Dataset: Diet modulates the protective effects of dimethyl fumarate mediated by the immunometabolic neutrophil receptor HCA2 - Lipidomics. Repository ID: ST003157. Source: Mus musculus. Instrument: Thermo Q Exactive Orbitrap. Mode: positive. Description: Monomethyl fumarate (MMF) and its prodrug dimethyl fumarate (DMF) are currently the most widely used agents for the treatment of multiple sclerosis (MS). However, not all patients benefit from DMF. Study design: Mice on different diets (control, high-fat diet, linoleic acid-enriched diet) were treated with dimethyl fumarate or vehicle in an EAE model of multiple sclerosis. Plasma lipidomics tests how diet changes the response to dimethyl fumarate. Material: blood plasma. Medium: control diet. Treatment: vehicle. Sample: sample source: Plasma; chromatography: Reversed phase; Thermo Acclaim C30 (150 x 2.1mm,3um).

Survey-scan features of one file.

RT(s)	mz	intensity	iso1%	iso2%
1267	944.8377	4.0e6	-	-
1267	966.8456	2.8e6	-	-
1270	1554.3357	9.0e6	128	67
1270	580.5390	9.0e6	-	-
1270	1524.3744	7.2e6	-	-
1270	1079.9447	4.9e6	80	-
1273	1550.3868	7.7e6	-	-
1273	731.6477	9.5e5	-	-
1275	257.2260	5.0e6	23	-
1275	305.2470	3.3e6	-	-
1275	255.2098	9.2e5	-	-
1278	895.7718	7.6e6	64	26
1278	1351.2047	7.5e6	109	-
1278	921.7903	3.6e6	88	34
1278	2715.3306	3.1e6	-	-
1278	617.5495	2.6e6	-	-
1278	960.8047	1.9e6	-	-
1278	870.7610	1.7e6	-	-
1278	711.5477	1.7e6	-	-
1278	381.3511	7.5e5	-	-
1280	1325.1911	4.6e6	-	-
1280	860.8072	4.3e6	69	-
1280	968.8644	3.4e6	61	-
1280	1006.8806	3.0e6	68	-
1280	747.6030	2.4e6	-	-
1280	678.6201	2.1e6	57	-
1283	1582.3710	9.1e6	-	-
1283	886.8225	5.9e6	78	-
1283	961.8176	5.3e6	-	-
1283	1403.2272	3.4e6	-	-
1283	707.6440	2.6e6	-	-
1283	891.7768	2.1e6	-	-
1286	982.8785	9.3e6	70	-
1286	912.8376	2.2e6	65	-
1286	925.8091	6.8e5	-	-
1289	398.3855	8.0e6	-	-
1289	1272.1614	7.6e6	95	43
1289	2587.3617	4.8e6	-	-
1289	1988.7842	3.1e6	-	-
1289	299.2729	3.0e6	-	-
1292	1989.7962	8.5e6	121	99
1292	273.2573	6.2e6	-	-
1292	257.2259	6.0e6	-	-
1292	259.2416	5.7e6	-	-
1292	1301.1914	5.5e6	-	-
1292	313.2884	4.5e6	-	-
1292	285.2574	2.7e6	-	-
1292	327.3038	2.0e6	-	-
1292	1153.0045	2.0e6	94	-
1292	2015.8113	2.0e6	-	-
1292	301.2883	1.8e6	-	-
1292	271.2415	1.4e6	-	-
1292	386.3769	1.1e6	-	-
1292	367.3360	1.1e6	-	-
1294	866.8164	8.4e6	55	14
1294	2617.3325	2.9e6	176	-
1294	1994.7552	2.8e6	153	-
1294	1373.1927	1.8e6	-	-
1294	1179.0232	1.3e6	-	-
1294	856.8126	1.1e6	-	-
1297	1347.1771	8.6e6	-	-
1297	1031.9505	6.9e6	84	-
1297	723.6043	6.4e6	52	18
1297	836.8052	3.2e6	71	-
1297	537.5240	2.7e6	-	-
1297	563.5398	2.6e6	39	-
1297	923.8027	1.7e6	-	-
1297	949.8180	1.2e6	-	-
1297	871.8127	1.2e6	-	-
1297	841.7613	1.1e6	-	-
1297	663.6085	8.7e5	-	-
1300	1309.1640	9.0e6	-	-
1300	565.5552	8.3e6	-	-
1300	970.8796	7.4e6	67	-
1300	1957.7432	7.4e6	75	-
1300	589.5552	7.1e6	49	-
1300	1356.2359	7.1e6	-	-
1300	867.7778	5.8e6	56	-
1300	1951.7850	5.0e6	142	-
1300	654.6189	4.2e6	46	-
1300	964.8735	4.1e6	70	-
1300	633.5817	3.6e6	41	-
1300	893.7933	2.9e6	-	-
1300	706.6491	2.8e6	-	-
1300	897.8276	2.0e6	-	-
1300	1312.1866	1.9e6	-	-
1300	1926.7687	1.6e6	-	-
1300	615.5705	1.1e6	-	-
1303	937.8188	8.9e6	43	-
1303	1371.2644	8.1e6	-	-
1303	885.7879	7.2e6	-	-
1303	963.8351	6.3e6	46	-
1303	939.8604	3.9e6	-	-
1303	1155.0259	3.8e6	79	-
1303	919.8087	3.4e6	59	-
1303	1045.9674	2.8e6	77	-
1303	1946.7397	2.5e6	-	-
1303	1008.8965	2.2e6	81	-
1303	1010.9099	2.0e6	69	-
1303	1987.7798	1.9e6	-	-
